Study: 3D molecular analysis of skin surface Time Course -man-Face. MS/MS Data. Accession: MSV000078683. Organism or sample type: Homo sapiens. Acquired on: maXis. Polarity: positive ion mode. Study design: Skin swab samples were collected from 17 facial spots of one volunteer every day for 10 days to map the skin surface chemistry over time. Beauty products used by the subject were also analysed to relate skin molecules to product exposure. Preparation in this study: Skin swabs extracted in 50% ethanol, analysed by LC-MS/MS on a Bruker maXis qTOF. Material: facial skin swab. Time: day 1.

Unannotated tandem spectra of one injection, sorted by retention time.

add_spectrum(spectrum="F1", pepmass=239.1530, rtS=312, masses=np.array([104.9259,121.1061,160.1260,215.0380,237.1120,237.1503]), heights=np.array([0.62,0.49,0.55,0.42,1.00,0.38]))

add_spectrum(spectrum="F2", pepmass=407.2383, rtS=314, masses=np.array([107.0919,121.0405,122.0410,134.0969,164.9135,209.1167,212.9709,254.0980,289.2193,297.2625,303.2495,313.1831,352.2958,354.1624,359.0370,365.1839,389.2271,404.2361]), heights=np.array([0.48,0.44,0.39,0.46,0.30,0.31,0.35,0.32,0.30,0.38,0.56,0.38,0.32,0.45,0.41,0.39,1.00,0.32]))

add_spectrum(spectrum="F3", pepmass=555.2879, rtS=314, masses=np.array([152.9890,233.0672,246.1440,256.8816,292.1954,316.8817,330.2925,393.2277,402.0462,414.2494,421.7773,457.6580,461.2714,490.1662,534.6178,536.3588,552.3058,553.3571]), heights=np.array([0.55,0.87,0.68,0.68,0.81,0.63,0.79,0.65,0.61,0.66,0.81,0.69,0.73,0.65,1.00,0.76,1.00,0.66]))

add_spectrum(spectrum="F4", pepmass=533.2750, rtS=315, masses=np.array([135.1129,225.1236,239.1376,269.1235,275.1912,287.2021,333.2035,343.0074,349.1611,471.3671,472.1884,496.2482,509.2296,519.3262,530.3008,531.1261,531.3188,531.3669]), heights=np.array([0.93,0.76,0.90,0.76,0.97,0.69,0.72,0.69,0.81,0.76,0.72,0.88,0.88,0.71,1.00,0.74,0.83,0.78]))

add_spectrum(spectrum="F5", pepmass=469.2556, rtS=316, masses=np.array([129.8532,147.0822,182.1090,203.1020,215.0817,321.2399,360.1047,389.2355,407.0457,410.1112,427.2061,434.0165,440.2626,453.2528,455.2890,466.2084,467.2484,467.4168]), heights=np.array([0.50,0.44,0.37,0.44,0.31,0.40,0.60,0.42,0.33,0.26,0.51,0.09,0.51,0.37,0.47,0.40,1.00,0.14]))

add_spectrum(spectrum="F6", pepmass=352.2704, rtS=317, masses=np.array([135.0386,169.1057,184.8100,227.7467,233.1458,239.1833,240.0891,241.1666,273.0750,309.0891,332.1646,332.1936,335.0619,349.1902,350.2137]), heights=np.array([0.39,0.65,1.00,0.87,0.95,0.61,0.39,0.71,0.47,0.65,0.66,0.31,0.45,0.69,0.85]))

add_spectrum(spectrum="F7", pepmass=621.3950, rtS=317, masses=np.array([125.0894,136.0814,173.0050,183.0827,189.0522,226.9455,346.8696,349.2051,409.1763,483.1228,529.2828,545.7881,549.3043,565.2361,618.3560,618.6480,619.3832,619.7128]), heights=np.array([0.45,0.41,0.42,0.41,0.37,0.38,0.48,0.49,0.44,0.36,0.42,0.51,0.44,0.38,1.00,0.40,0.46,0.39]))

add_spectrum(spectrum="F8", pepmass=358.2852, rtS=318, masses=np.array([121.9377,123.9614,209.2002,231.1327,288.1304,288.9519,294.2922,296.0729,297.1699,298.9153,299.2267,300.2209,301.2080,332.1180,337.1313,339.1333,356.1953,356.2863]), heights=np.array([0.61,0.55,0.71,0.52,0.89,0.76,0.64,0.18,0.45,0.55,1.00,0.47,0.56,0.56,0.68,0.48,0.48,0.64]))

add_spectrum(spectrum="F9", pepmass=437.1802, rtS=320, masses=np.array([90.9749,133.0688,198.0933,247.8647,249.1448,250.9229,283.9970,308.9010,310.1651,318.0877,327.2290,353.2008,369.9195,370.2105,375.2595,377.8936,435.2373,435.2796]), heights=np.array([0.54,0.49,0.54,0.45,0.47,0.51,0.68,0.49,0.54,0.46,0.49,0.58,0.49,0.45,0.54,0.45,0.47,1.00]))

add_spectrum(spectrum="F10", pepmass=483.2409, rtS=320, masses=np.array([186.9324,229.1341,250.0755,250.1133,250.1511,254.1236,267.1976,307.1894,369.7664,370.3062,390.1400,417.2528,436.0557,439.1575,458.2803,463.2917,480.2675,481.2702]), heights=np.array([0.60,1.00,0.51,0.56,0.57,0.76,0.79,0.56,0.53,0.49,0.63,0.66,0.72,0.63,0.59,0.69,0.69,0.60]))

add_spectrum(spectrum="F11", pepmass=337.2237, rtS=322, masses=np.array([177.1450,203.1474,219.0197,228.1286,273.1247,278.8614,293.1758,293.1997,299.1114,299.1699,323.1263,333.7630,335.1730,335.2200,335.3174]), heights=np.array([0.14,0.22,0.32,0.06,0.27,0.20,0.20,0.21,0.36,0.18,0.20,0.16,0.39,1.00,0.24]))

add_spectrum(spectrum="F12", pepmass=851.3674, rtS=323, masses=np.array([96.8902,175.9840,181.1248,268.2571,330.2238,359.9464,403.0724,437.1943,438.2005,439.2006,453.2913,565.8382,583.2506,710.3967,751.7869,774.1392,798.4435,835.4691]), heights=np.array([0.12,0.11,0.16,0.14,0.15,0.12,0.13,1.00,0.21,0.23,0.15,0.11,0.11,0.11,0.13,0.16,0.11,0.11]))

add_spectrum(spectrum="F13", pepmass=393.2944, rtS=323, masses=np.array([104.0044,110.0708,111.0578,156.0792,198.7968,269.2606,290.2390,291.2061,303.3742,312.1062,313.1196,327.3079,345.1302,347.9163,353.1667,368.1450,376.2506,391.2025]), heights=np.array([0.41,1.00,0.41,0.44,0.52,0.45,0.45,0.49,0.43,0.43,0.42,0.57,0.47,0.48,0.44,0.47,0.51,0.43]))

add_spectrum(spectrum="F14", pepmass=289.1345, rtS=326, masses=np.array([120.9598,140.1045,147.0728,220.1171,225.2253,227.1860,229.9966,249.1384,251.2004,252.2108,264.3098,270.2404,270.2775]), heights=np.array([0.57,0.76,0.72,0.48,0.71,0.48,0.64,0.60,0.62,0.60,0.52,1.00,0.71]))

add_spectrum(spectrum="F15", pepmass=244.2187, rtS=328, masses=np.array([107.0817,129.0743,133.0962,145.1217,165.1616,173.1310,178.9004,183.1770,184.1812,203.0285,213.0959,214.0703,225.1177,225.1864,226.1730,226.2185,227.1989,242.2842]), heights=np.array([0.23,0.35,0.22,0.29,0.23,0.25,0.36,0.27,0.41,0.24,0.24,0.29,0.32,0.22,0.32,0.29,1.00,0.45]))

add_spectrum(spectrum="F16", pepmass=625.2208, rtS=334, masses=np.array([149.0634,176.8538,193.1272,227.1229,300.2969,311.0453,311.1271,316.1523,322.2827,337.1056,338.1085,339.1114,511.3383,603.3201,621.8365,622.5625,623.3462,623.3842]), heights=np.array([0.15,0.14,0.14,0.16,0.15,0.15,0.65,0.14,0.16,1.00,0.33,0.17,0.17,0.18,0.16,0.16,0.18,0.15]))

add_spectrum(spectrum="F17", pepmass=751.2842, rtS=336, masses=np.array([294.1039,320.1892,322.2678,424.4263,436.4795,437.1948,438.1979,439.1948,443.2542,589.3521,641.2276,657.0281,680.8557,683.2258,687.4097,695.2331,713.7750,731.0780]), heights=np.array([0.32,0.44,0.71,0.35,0.39,1.00,0.81,0.38,0.33,0.32,0.33,0.44,0.43,0.40,0.33,0.35,0.46,0.44]))

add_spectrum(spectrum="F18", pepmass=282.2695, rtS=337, masses=np.array([105.0790,106.9170,129.0586,146.1089,195.0067,221.1518,222.1860,241.1178,245.2333,247.8960,249.1447,252.2740,254.9904,256.1646,257.9931,264.2743,276.8844,280.1895]), heights=np.array([0.79,0.74,0.75,0.70,0.55,0.81,0.77,0.79,0.58,0.92,0.74,0.92,0.64,0.89,0.64,1.00,0.58,0.68]))

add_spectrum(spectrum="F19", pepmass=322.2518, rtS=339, masses=np.array([113.0848,116.0137,117.0622,131.1562,133.0962,142.0192,180.1939,197.1531,207.2245,240.2686,263.1212,287.1955,320.2245]), heights=np.array([0.79,0.92,0.88,0.71,0.85,1.00,0.21,0.92,0.71,0.94,0.40,0.29,0.85]))

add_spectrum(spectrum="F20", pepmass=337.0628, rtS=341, masses=np.array([109.1013,113.9543,185.0974,186.0572,186.1142,209.1198,211.1278,237.1537,256.0722,271.1781,272.0933,273.2206,277.7031,300.0730,300.1488,309.3244,319.3349,335.2268]), heights=np.array([0.34,0.32,0.39,0.34,0.34,0.32,0.31,0.39,0.44,0.36,0.31,0.36,0.31,0.39,0.46,0.39,0.45,1.00]))

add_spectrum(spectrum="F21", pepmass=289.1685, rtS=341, masses=np.array([113.0700,116.0567,116.9482,145.1026,155.0913,161.0137,175.0219,179.0710,209.1860,222.7590,227.1350,270.1892,270.2383,273.2666,276.3217,286.7540,287.1619,287.1989]), heights=np.array([0.27,0.84,0.56,0.75,0.62,0.69,1.00,0.85,0.27,0.73,0.85,0.73,0.91,0.60,0.56,0.44,0.65,0.60]))

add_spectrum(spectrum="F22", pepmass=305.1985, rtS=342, masses=np.array([111.1125,112.9262,231.0996,238.0741,238.0987,262.0401,263.1657,281.0831,287.0034,288.1949,303.1920,303.3364]), heights=np.array([0.41,0.46,0.38,0.54,0.15,0.45,0.41,0.38,0.33,0.26,1.00,0.18]))

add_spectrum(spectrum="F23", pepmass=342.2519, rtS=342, masses=np.array([106.0449,120.0680,195.0515,219.2075,240.2251,255.2255,295.2281,298.8810,299.1687,300.1796,301.1631,303.7072,309.1911,317.1829,318.1726,324.2580,340.2528,342.2565]), heights=np.array([0.62,0.74,0.75,0.89,0.68,0.68,0.74,1.00,0.64,0.75,0.75,0.64,0.64,0.70,0.60,0.75,0.81,0.64]))

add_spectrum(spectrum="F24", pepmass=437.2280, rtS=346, masses=np.array([125.0693,199.1745,215.1456,272.2205,279.0603,292.2729,324.2787,369.1607,371.1595,373.0715,377.2000,403.2553,415.2130,418.2725,419.4130,426.2557,431.4572,435.3230]), heights=np.array([0.58,1.00,0.47,0.52,0.43,0.52,0.56,0.50,0.48,0.55,0.66,0.51,0.45,0.52,0.57,0.55,0.49,0.50]))

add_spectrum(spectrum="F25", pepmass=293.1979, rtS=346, masses=np.array([90.9728,123.1162,127.0807,130.0278,134.9832,141.0528,142.8954,223.1269,226.9516,226.9725,232.1286,239.1680,245.7316,275.1986,276.1969,277.2158,278.1105,291.1944]), heights=np.array([0.49,0.49,0.43,0.29,0.47,0.48,0.33,0.37,0.28,0.36,0.49,0.54,0.26,1.00,0.39,0.46,0.40,0.82]))

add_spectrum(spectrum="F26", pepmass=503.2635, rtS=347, masses=np.array([188.1066,199.1693,207.1066,245.1766,266.9530,279.0772,311.1290,318.0869,319.1741,377.2313,401.2359,420.2820,432.2518,469.3075,482.9655,486.2428,491.7177,501.2835]), heights=np.array([0.75,0.65,0.61,0.58,0.68,0.54,0.59,0.65,0.61,0.65,0.54,0.76,0.65,0.63,0.56,0.90,0.76,1.00]))

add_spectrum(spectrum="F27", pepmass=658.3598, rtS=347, masses=np.array([159.0294,161.0891,199.1694,221.1247,229.1547,303.1762,419.2585,428.8694,519.1667,577.3756,578.3908,596.3389,623.0272,625.3792,636.7034,637.9897,656.0322,658.3688]), heights=np.array([0.45,0.40,1.00,0.34,0.35,0.34,0.36,0.40,0.43,0.34,0.38,0.33,0.36,0.41,0.38,0.36,0.42,0.94]))

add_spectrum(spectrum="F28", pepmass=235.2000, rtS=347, masses=np.array([122.0408,122.9594,133.1029,135.0549,166.1322,177.1236,197.0297,215.2013,233.0760,235.2027]), heights=np.array([1.00,0.48,0.63,0.58,0.73,0.62,0.75,0.85,0.73,0.96]))

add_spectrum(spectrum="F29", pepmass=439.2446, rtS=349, masses=np.array([133.0847,199.1696,221.1339,273.0000,279.2340,306.8857,311.1401,355.2195,369.1387,373.2301,395.2076,397.1408,425.2261,435.1664,436.8560,437.1923,437.2342,437.3056]), heights=np.array([0.38,0.40,0.35,0.42,0.28,0.43,0.29,0.25,0.28,0.35,0.28,0.35,0.27,0.32,0.39,1.00,0.56,0.26]))

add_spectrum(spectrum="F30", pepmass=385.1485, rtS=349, masses=np.array([97.1000,132.1038,139.1217,194.1658,199.1815,214.1868,224.2048,232.8911,248.2250,263.1171,292.8422,294.3325,313.1268,346.1035,350.1400,365.1649,365.2562,383.2163]), heights=np.array([0.84,0.60,0.65,1.00,0.96,0.63,0.68,0.63,0.63,0.63,0.63,0.63,0.77,0.65,0.61,0.67,0.60,0.67]))

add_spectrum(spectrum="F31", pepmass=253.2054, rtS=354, masses=np.array([87.0561,105.0729,109.0701,111.0807,120.0812,121.0997,127.1080,135.1130,137.1309,149.1438,159.0750,167.1449,195.0628,219.1732,219.2131,227.1951,237.1813,237.2210]), heights=np.array([0.61,0.58,0.77,0.66,0.66,1.00,0.48,0.52,0.76,0.60,0.58,0.66,0.65,0.66,0.69,0.63,0.71,0.61]))

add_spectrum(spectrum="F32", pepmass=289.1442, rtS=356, masses=np.array([104.9160,107.0839,151.1021,173.0554,177.0283,177.0951,199.1510,211.8314,227.1683,233.0943,234.0928,237.2184,249.1074,251.0998,252.1069,254.1588,276.7722,287.2038]), heights=np.array([0.13,0.16,0.17,0.19,0.24,0.20,0.14,0.23,0.19,1.00,0.27,0.16,0.14,0.14,0.15,0.23,0.16,0.13]))

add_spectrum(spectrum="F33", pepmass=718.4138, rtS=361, masses=np.array([115.9106,227.2034,265.1675,315.2148,353.2037,422.7665,424.8234,563.2792,587.1836,593.3197,608.9739,652.4089,677.0634,680.3911,680.8985,695.8669,716.4509,716.9091]), heights=np.array([0.51,0.89,0.47,0.43,0.44,0.49,0.46,0.50,0.46,0.49,0.57,0.46,0.54,0.45,1.00,0.44,0.46,0.45]))

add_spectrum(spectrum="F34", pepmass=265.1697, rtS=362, masses=np.array([95.9949,123.0610,165.1665,182.8079,211.1852,231.2746,232.2169,242.8697,253.0328,263.1264]), heights=np.array([0.89,1.00,0.72,0.81,0.91,0.68,0.85,1.00,0.53,0.91]))

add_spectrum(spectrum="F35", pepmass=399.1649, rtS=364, masses=np.array([144.0804,183.0098,188.1067,233.1761,279.0241,296.2900,306.6831,317.9806,329.1971,343.8574,357.1454,358.1500,359.1585,361.1857,370.2135,385.2367,396.9070,397.1561]), heights=np.array([0.17,0.20,0.27,0.21,0.19,0.57,0.19,0.19,0.24,0.17,1.00,0.25,0.17,0.17,0.17,0.17,0.23,0.18]))

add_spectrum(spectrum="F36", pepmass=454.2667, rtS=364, masses=np.array([102.0689,199.1222,214.0525,225.1383,241.1143,244.1680,259.9656,267.7145,273.1937,335.2079,349.1905,373.2065,374.1260,393.1626,393.4325,402.3611,411.1722,413.2449]), heights=np.array([0.78,0.95,0.81,0.71,0.64,0.75,0.86,0.81,0.73,0.66,0.85,0.71,0.69,1.00,0.75,0.73,0.81,0.69]))

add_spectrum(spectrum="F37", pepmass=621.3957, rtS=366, masses=np.array([121.0993,178.0650,193.1156,207.1006,263.1647,279.2398,287.1831,298.2439,393.1556,399.1824,400.1781,436.2827,549.0007,556.2340,586.8549,602.5657,618.8406,619.2912]), heights=np.array([0.72,0.74,0.82,0.66,0.79,0.72,0.79,0.80,0.75,1.00,0.71,0.75,0.72,0.79,0.67,0.84,0.72,0.90]))

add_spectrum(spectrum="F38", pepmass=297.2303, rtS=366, masses=np.array([118.0956,126.8922,137.1257,139.0811,139.1515,149.1019,164.8645,226.9453,239.2232,251.1616,257.1489,258.2525,259.1571,275.2564,279.1667,279.2222,282.2144,295.2201]), heights=np.array([0.30,0.53,0.96,0.19,0.51,0.84,0.60,0.86,0.14,0.77,1.00,0.60,0.82,0.35,0.95,0.56,0.51,0.54]))

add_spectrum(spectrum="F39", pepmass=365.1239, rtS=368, masses=np.array([119.0801,149.0247,199.0441,207.1788,235.7368,260.3000,283.2295,299.1595,299.9007,300.1627,300.2386,310.2107,325.3919,335.0301,349.1653,362.2388,363.2068,363.2516]), heights=np.array([0.54,0.45,0.46,0.41,0.50,0.44,0.48,1.00,0.44,0.50,0.44,0.52,0.52,0.45,0.48,0.48,0.52,0.54]))

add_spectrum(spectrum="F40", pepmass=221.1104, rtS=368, masses=np.array([79.0097,95.0032,115.0542,118.0831,123.0503,137.0634,149.0927,149.8398,151.0775,160.0857,161.0930,164.0846,165.0553,168.0854,175.1169,179.1097,180.1166,203.1107]), heights=np.array([0.65,0.42,0.53,0.50,0.50,0.90,0.55,0.45,0.36,0.43,1.00,0.41,0.75,0.39,0.43,0.82,0.41,0.49]))

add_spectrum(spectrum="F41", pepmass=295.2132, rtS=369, masses=np.array([123.0745,143.0862,147.1235,149.8568,151.0775,155.1459,157.8748,161.0946,195.2130,219.2086,221.1182,226.9492,237.2240,237.2488,242.2008,255.2321,267.1911,293.2096]), heights=np.array([0.21,0.27,0.32,0.39,0.31,0.27,0.29,0.24,0.25,0.25,0.72,0.56,0.27,0.24,0.21,0.23,0.23,1.00]))

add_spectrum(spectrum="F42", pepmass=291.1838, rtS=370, masses=np.array([85.0986,114.0305,130.1436,137.9522,138.0013,177.1819,221.1148,266.2836,277.1721]), heights=np.array([0.57,0.53,0.10,0.62,0.81,0.76,1.00,0.29,0.57]))

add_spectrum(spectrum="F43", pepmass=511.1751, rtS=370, masses=np.array([134.8584,142.9395,144.9465,196.0644,220.8170,239.1312,275.1836,319.2240,363.2466,371.1562,390.3829,429.3317,443.2031,444.2116,445.1995,457.3381,492.6717,509.3178]), heights=np.array([0.09,0.11,0.08,0.10,0.08,0.07,0.08,0.08,0.07,0.07,0.09,0.11,1.00,0.21,0.12,0.08,0.10,0.10]))

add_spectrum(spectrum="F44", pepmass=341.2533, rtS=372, masses=np.array([97.0253,153.1266,189.1343,205.1235,205.1691,293.2198,299.1613,299.8722,300.1676,311.1570,327.2065,339.2087,339.2607]), heights=np.array([0.39,0.49,0.29,0.43,0.17,0.32,1.00,0.09,0.46,0.38,0.45,0.48,0.48]))

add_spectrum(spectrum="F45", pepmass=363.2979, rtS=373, masses=np.array([99.9704,107.0670,133.0830,133.9975,144.8146,163.1010,195.1210,196.1255,213.2251,224.1596,226.0648,244.0496,245.1578,249.1880,257.2507,294.2123,317.1983,317.2193]), heights=np.array([0.45,0.53,1.00,0.51,0.42,0.51,0.61,0.46,0.49,0.56,0.44,0.72,0.53,0.61,0.49,0.45,0.54,0.54]))

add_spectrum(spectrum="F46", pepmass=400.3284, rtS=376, masses=np.array([75.9819,104.0144,118.8713,151.0944,161.1370,183.9775,201.9857,255.8995,260.1804,283.2621,284.2679,293.1686,319.2679,320.7903,339.1538,340.1695,341.2618,357.1644]), heights=np.array([0.68,0.90,0.51,1.00,0.54,0.79,0.53,0.57,0.46,0.63,0.62,0.56,0.63,0.47,0.60,0.62,0.50,0.37]))

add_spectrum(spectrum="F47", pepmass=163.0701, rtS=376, masses=np.array([105.0323,110.0594,124.0808,143.9943,155.1454]), heights=np.array([1.00,0.35,0.31,0.30,0.28]))

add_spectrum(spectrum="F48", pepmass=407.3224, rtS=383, masses=np.array([133.0844,151.1064,159.0293,177.1129,214.2300,226.9634,239.1479,245.7908,280.1820,293.2085,301.2642,333.1519,339.1556,340.1682,345.3033,360.8866,369.3520,404.2259]), heights=np.array([0.31,0.25,0.28,0.32,0.31,0.26,0.24,0.34,0.32,0.29,0.23,0.29,1.00,0.34,0.24,0.24,0.26,0.36]))

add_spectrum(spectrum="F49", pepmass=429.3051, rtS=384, masses=np.array([94.8865,227.1975,228.2154,271.1739,294.2087,296.1441,367.1138,391.1574,395.2579,395.7448,408.1702,423.7118,425.3973,426.2639,426.3563,427.2439,427.2954,427.3673]), heights=np.array([0.39,1.00,0.36,0.37,0.40,0.30,0.43,0.36,0.39,0.30,0.45,0.34,0.29,0.36,0.87,0.42,0.38,0.29]))

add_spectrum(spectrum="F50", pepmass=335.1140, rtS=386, masses=np.array([161.8657,208.1076,267.1548,269.8290,273.1050,291.1584,295.1674,296.1344,300.2897,313.1772,315.0312,333.1633,333.2505]), heights=np.array([0.33,0.28,0.44,0.23,0.24,0.48,1.00,0.39,0.16,0.44,0.60,0.42,0.40]))

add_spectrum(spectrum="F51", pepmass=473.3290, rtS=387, masses=np.array([76.0116,191.1161,231.9716,246.1503,260.1970,275.2440,280.9927,281.8973,288.2757,289.1516,295.2243,339.1590,344.1179,404.0881,437.3575,455.3701,469.3383,471.2677]), heights=np.array([0.69,0.54,0.58,0.76,0.79,0.64,0.61,1.00,0.48,0.60,0.63,0.55,0.73,0.52,0.70,0.49,0.66,0.70]))

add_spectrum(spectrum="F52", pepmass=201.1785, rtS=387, masses=np.array([95.0885,101.0561,103.0742,104.0816,111.0872,125.0986,131.1083,139.1143,141.9053,145.9332,153.1269,155.0391,157.1553,159.1376,163.1471,175.1534,176.9729,181.1543]), heights=np.array([0.49,0.54,1.00,0.55,0.60,0.37,0.47,0.56,0.36,0.60,0.53,0.39,0.44,0.57,0.89,0.54,0.35,0.30]))

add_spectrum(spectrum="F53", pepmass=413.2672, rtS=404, masses=np.array([116.1207,156.1039,166.0883,188.0975,221.1375,257.2386,261.1346,272.1974,318.1730,329.1909,333.1993,334.1810,380.2463,380.7444,381.7444,388.2292,388.7378,411.2385]), heights=np.array([0.16,0.23,0.16,0.20,0.17,0.17,0.19,0.18,0.19,0.19,0.31,0.16,1.00,0.64,0.19,0.19,0.23,0.20]))

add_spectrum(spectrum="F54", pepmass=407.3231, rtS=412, masses=np.array([113.1291,133.0822,170.1999,177.1112,239.0267,239.1484,240.1666,297.2374,298.2548,301.2662,309.2085,341.2145,341.2669,343.1769,363.3148,367.1985,372.2846,405.2787]), heights=np.array([0.42,1.00,0.44,0.56,0.34,0.98,0.31,0.31,0.32,0.35,0.34,0.33,0.45,0.36,0.52,0.35,0.35,0.35]))

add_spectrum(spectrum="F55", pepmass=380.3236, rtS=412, masses=np.array([142.9408,175.9549,195.1168,213.2177,243.9381,247.2005,264.9279,268.1382,285.1784,297.2505,310.1962,310.2207,337.1714,341.2182,362.3102,363.3101,364.3055,367.1870]), heights=np.array([0.40,0.48,0.28,0.39,0.35,0.28,0.30,0.28,0.26,0.42,0.27,0.38,0.28,0.33,0.24,1.00,0.29,0.33]))

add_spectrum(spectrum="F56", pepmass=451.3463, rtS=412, masses=np.array([110.8858,133.0836,143.9181,229.1579,257.2420,258.2614,284.2213,298.2377,302.2762,304.9083,306.1886,309.1980,311.1750,383.1732,385.2935,390.1079,427.2722,451.3503]), heights=np.array([0.45,1.00,0.55,0.46,0.49,0.63,0.48,0.52,0.52,0.50,0.73,0.54,0.49,0.55,0.62,0.68,0.57,0.79]))

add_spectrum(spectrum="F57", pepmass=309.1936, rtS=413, masses=np.array([78.9956,147.1913,155.1014,200.1775,203.0119,207.0930,221.1581,222.8573,267.1898,268.2172,268.2465,270.1078,296.8481,307.2240]), heights=np.array([0.98,0.78,0.65,0.75,0.80,0.96,0.62,0.29,0.75,0.35,0.22,0.67,1.00,0.67]))

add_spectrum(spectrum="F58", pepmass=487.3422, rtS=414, masses=np.array([177.1084,204.8878,232.1358,235.1293,253.3028,255.2388,259.2161,266.1611,273.9122,297.2563,330.9121,375.1238,442.7523,453.2882,453.7883,465.2736,468.3094,485.3062]), heights=np.array([0.70,0.44,0.67,0.73,0.41,0.37,0.45,0.63,0.53,0.64,0.62,0.38,0.63,1.00,0.63,0.67,0.66,0.40]))

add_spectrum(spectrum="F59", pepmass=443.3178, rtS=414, masses=np.array([133.0850,156.9536,167.1193,194.8046,225.0345,261.1069,291.1695,303.7876,309.2103,326.0568,372.1089,376.0971,409.2666,419.1826,423.1364,434.2875,435.3043,441.3170]), heights=np.array([0.57,0.64,0.37,0.34,0.58,0.49,0.54,0.54,0.60,1.00,0.37,0.43,0.40,0.36,0.52,0.64,0.67,0.46]))

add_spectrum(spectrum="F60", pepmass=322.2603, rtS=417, masses=np.array([147.1111,158.9491,167.1445,179.1079,277.2185,286.7939,292.2223,306.2441,320.2239,320.2632]), heights=np.array([0.52,0.45,0.69,0.58,0.25,0.33,1.00,0.49,0.63,0.64]))

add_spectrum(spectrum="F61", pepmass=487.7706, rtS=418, masses=np.array([133.0848,168.1085,222.7678,226.9525,232.1415,256.2346,267.1877,301.2186,410.2328,413.3710,421.2491,423.2299,443.2501,447.2145,448.1030,448.7605,458.8683,484.2893]), heights=np.array([0.53,0.78,0.56,0.53,0.79,0.66,0.55,0.61,0.56,0.88,0.71,0.53,0.83,0.55,0.55,0.55,0.70,1.00]))

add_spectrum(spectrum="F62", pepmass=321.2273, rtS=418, masses=np.array([150.1736,156.1539,184.8943,225.1237,259.2445,263.2141,265.1939,283.1087,285.0493,302.0551,305.2493,319.1925,319.2232]), heights=np.array([0.61,1.00,0.51,0.61,0.54,0.80,0.81,0.54,0.08,0.40,0.14,0.71,0.60]))

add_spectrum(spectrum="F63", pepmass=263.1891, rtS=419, masses=np.array([78.9018,134.0278,173.1364,173.1547,252.0148,259.1292,261.1065,261.2448]), heights=np.array([0.65,0.12,0.85,0.50,0.12,0.60,0.92,1.00]))

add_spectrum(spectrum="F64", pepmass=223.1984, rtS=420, masses=np.array([84.9153,109.1065,113.0996,122.1027,122.1313,123.1164,140.1115,163.1446,194.0467,205.1949,206.2001]), heights=np.array([0.23,0.45,0.41,0.34,0.21,0.27,0.23,0.29,0.13,1.00,0.37]))

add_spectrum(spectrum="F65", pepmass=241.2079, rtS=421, masses=np.array([101.0581,121.1062,123.1186,125.0964,129.0911,135.1196,139.1096,143.1194,149.1345,150.1297,153.1255,180.8624,181.1596,181.2025,185.1588,205.1922,223.2046,224.2227]), heights=np.array([0.31,0.42,0.28,0.29,0.43,0.32,0.41,0.37,0.35,0.33,0.47,0.31,0.32,0.42,0.31,1.00,0.33,0.35]))

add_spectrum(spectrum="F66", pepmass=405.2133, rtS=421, masses=np.array([181.1007,185.0810,220.2321,230.8847,231.0722,258.2231,263.1945,273.1052,279.1598,297.1836,324.8506,325.2726,325.3131,326.2736,327.2811,340.1200,358.3171,403.2564]), heights=np.array([0.06,0.07,0.07,0.07,0.07,0.07,0.06,0.09,0.07,0.07,0.08,1.00,0.07,0.22,0.07,0.07,0.10,0.11]))

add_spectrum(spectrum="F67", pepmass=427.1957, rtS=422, masses=np.array([107.0837,120.0811,122.0212,142.9459,166.0888,183.2066,188.1042,259.2411,311.2032,312.1765,312.2011,324.3297,329.2047,406.0509,423.3607,424.2725,425.2122,425.3088]), heights=np.array([0.81,0.70,0.64,0.85,0.91,0.96,0.81,0.75,0.72,0.72,0.75,0.81,0.72,0.89,0.75,1.00,0.66,0.75]))

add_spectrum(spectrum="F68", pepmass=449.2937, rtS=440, masses=np.array([133.1187,158.1242,166.1302,188.1461,210.1631,221.1900,232.1833,254.2017,286.2796,296.9819,308.8009,351.2776,351.7758,351.8066,352.2809,352.3070,377.3055,439.3263]), heights=np.array([0.48,0.37,0.34,1.00,0.87,0.63,0.64,0.60,0.34,0.33,0.32,0.48,0.57,0.37,0.49,0.36,0.38,0.33]))

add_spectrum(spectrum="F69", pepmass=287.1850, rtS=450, masses=np.array([95.0825,111.1164,115.8999,129.0877,135.1520,201.1720,214.1893,218.2073,219.0813,220.9353,243.2420,244.2339,245.2421,261.1317,270.0708,284.2646]), heights=np.array([0.29,0.28,0.28,0.34,0.14,0.26,0.23,0.30,0.44,0.43,0.33,1.00,0.17,0.29,0.30,0.25]))

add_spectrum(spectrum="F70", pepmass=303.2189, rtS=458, masses=np.array([164.1832,234.8143,267.2133,294.2740,300.8416,301.2139]), heights=np.array([0.10,0.12,0.49,0.65,0.90,1.00]))

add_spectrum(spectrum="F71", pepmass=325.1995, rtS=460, masses=np.array([95.9969,128.0226,130.9988,147.1208,158.9692,181.1514,243.2111,243.8914,247.2661,279.2348,285.1649,323.1369,323.2478]), heights=np.array([0.07,0.23,0.30,0.63,0.41,0.23,0.64,0.36,0.61,1.00,0.47,0.60,0.51]))

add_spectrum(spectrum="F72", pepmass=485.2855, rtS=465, masses=np.array([235.1594,289.1653,309.7550,310.0002,330.2348,350.2816,366.2650,403.2245,452.3006,466.2435,467.3658,480.2018,480.7197,482.3281,482.3718]), heights=np.array([1.00,0.87,0.23,0.25,0.90,0.87,0.98,0.69,0.58,0.54,0.71,0.37,0.56,0.75,0.63]))

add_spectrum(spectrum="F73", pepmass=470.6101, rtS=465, masses=np.array([105.0749,165.1258,200.9692,283.7688,340.8179,401.7671,436.3714,437.2865,444.1933,468.2871,468.3301,469.0109]), heights=np.array([0.61,0.54,0.36,0.42,0.43,0.58,0.72,0.40,0.81,0.58,0.50,1.00]))

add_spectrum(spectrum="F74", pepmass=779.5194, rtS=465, masses=np.array([230.9241,242.9291,270.9290,367.1721,417.2485,420.8788,542.1223,650.4259,661.3715,674.4569,678.8628,716.4415,729.2034,734.5015,744.1776,748.4731,761.7740,776.4564]), heights=np.array([0.76,0.64,0.64,0.62,0.97,0.59,0.64,0.73,1.00,0.71,0.64,0.64,0.61,0.64,0.76,0.61,0.88,0.68]))
